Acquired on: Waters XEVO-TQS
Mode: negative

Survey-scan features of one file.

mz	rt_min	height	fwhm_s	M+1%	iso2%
297.226	6.08	1.3e8	10	-	-
297.290	6.08	1.3e8	10	-	-
297.354	6.08	1.3e8	10	-	-
297.418	6.08	1.3e8	10	-	-
297.482	6.08	1.3e8	10	-	-
297.546	6.08	1.3e8	8	-	-
297.162	6.08	1.3e8	10	-	-
297.610	6.08	1.0e8	10	-	-
296.585	6.08	9.5e7	8	-	-
298.122	6.08	9.3e7	8	-	-
297.994	6.08	8.6e7	8	-	-
297.930	6.08	8.2e7	8	-	-
298.314	6.08	8.1e7	10	-	-
298.378	6.08	7.6e7	8	-	-
297.738	6.08	7.5e7	8	-	-
298.442	6.08	5.9e7	10	-	-
298.506	6.08	4.9e7	8	-	-
299.211	6.08	3.4e7	8	-	-
299.147	6.08	3.3e7	8	-	-
299.275	6.08	3.0e7	8	-	-
298.570	6.08	3.0e7	8	-	-
298.890	6.08	2.7e7	8	-	-
298.826	6.08	2.4e7	8	-	-
298.698	6.08	2.4e7	8	-	-
298.762	6.08	2.3e7	8	-	-
296.521	6.08	2.0e7	8	-	-
264.954	6.08	1.5e7	10	-	-
382.128	6.12	1.1e7	10	-	-
323.350	6.15	1.5e7	14	-	-
323.286	6.15	1.4e7	14	-	-
323.158	6.15	1.4e7	12	-	-
323.030	6.15	1.1e7	16	-	-
323.478	6.15	1.0e7	14	-	-
323.222	6.19	1.4e7	16	-	-
323.094	6.19	1.3e7	16	-	-
323.414	6.19	1.1e7	16	-	-
62.083	6.19	1.0e7	71	-	-
62.019	6.19	1.0e7	90	-	-
322.966	6.22	1.0e7	16	-	-
322.902	6.22	1.0e7	16	-	-
311.889	6.25	1.3e8	12	-	-
311.825	6.25	1.3e8	12	-	-
311.761	6.25	1.3e8	12	-	-
311.248	6.25	1.3e8	22	-	-
311.184	6.25	1.3e8	22	-	-
311.120	6.25	1.3e8	22	-	-
311.056	6.25	1.3e8	22	-	-
310.992	6.25	1.3e8	22	-	-
310.928	6.25	1.3e8	20	-	-
310.608	6.25	1.3e8	12	-	-
312.465	6.25	1.3e8	10	-	-
312.529	6.25	1.1e8	10	-	-
313.169	6.25	8.6e7	10	-	-
313.041	6.25	8.3e7	8	-	-
313.361	6.25	7.8e7	8	-	-
312.593	6.25	7.4e7	10	-	-
313.105	6.25	7.3e7	10	-	-
312.977	6.25	7.2e7	8	-	-
313.233	6.25	7.0e7	10	-	-
312.913	6.25	7.0e7	8	-	-
313.425	6.25	6.9e7	10	-	-
313.297	6.25	6.7e7	10	-	-
312.657	6.25	6.7e7	12	-	-
312.849	6.25	6.5e7	10	-	-
312.785	6.25	6.2e7	8	-	-
312.721	6.25	5.5e7	12	-	-
310.544	6.25	5.3e7	10	-	-
313.489	6.25	5.2e7	10	-	-
313.553	6.25	3.1e7	12	-	-
313.617	6.25	1.7e7	12	-	-
313.874	6.25	1.2e7	8	-	-
314.002	6.25	1.2e7	10	-	-
314.066	6.25	1.2e7	12	-	-
314.386	6.25	1.1e7	8	-	-
313.745	6.25	1.1e7	14	-	-
314.322	6.25	1.1e7	14	-	-
313.938	6.25	1.0e7	12	-	-
312.017	6.29	1.3e8	10	-	-
312.081	6.29	1.3e8	12	-	-
312.145	6.29	1.3e8	10	-	-
312.209	6.29	1.3e8	10	-	-
312.273	6.29	1.3e8	10	-	-
312.337	6.29	1.3e8	10	-	-
312.401	6.29	1.3e8	10	-	-
311.953	6.29	1.3e8	10	-	-
310.672	6.29	1.3e8	14	-	-
311.697	6.29	1.3e8	12	-	-
311.632	6.29	1.3e8	10	-	-
311.568	6.29	1.3e8	12	-	-
311.504	6.29	1.3e8	18	-	-
311.440	6.29	1.3e8	20	-	-
311.376	6.29	1.3e8	20	-	-
311.312	6.29	1.3e8	22	-	-
310.736	6.29	1.3e8	18	-	-
310.864	6.29	1.3e8	20	-	-
310.800	6.29	1.3e8	20	-	-
645.199	6.29	2.4e7	10	-	-
645.391	6.29	2.4e7	8	-	-
645.263	6.29	2.3e7	10	-	-
645.135	6.29	2.2e7	10	-	-
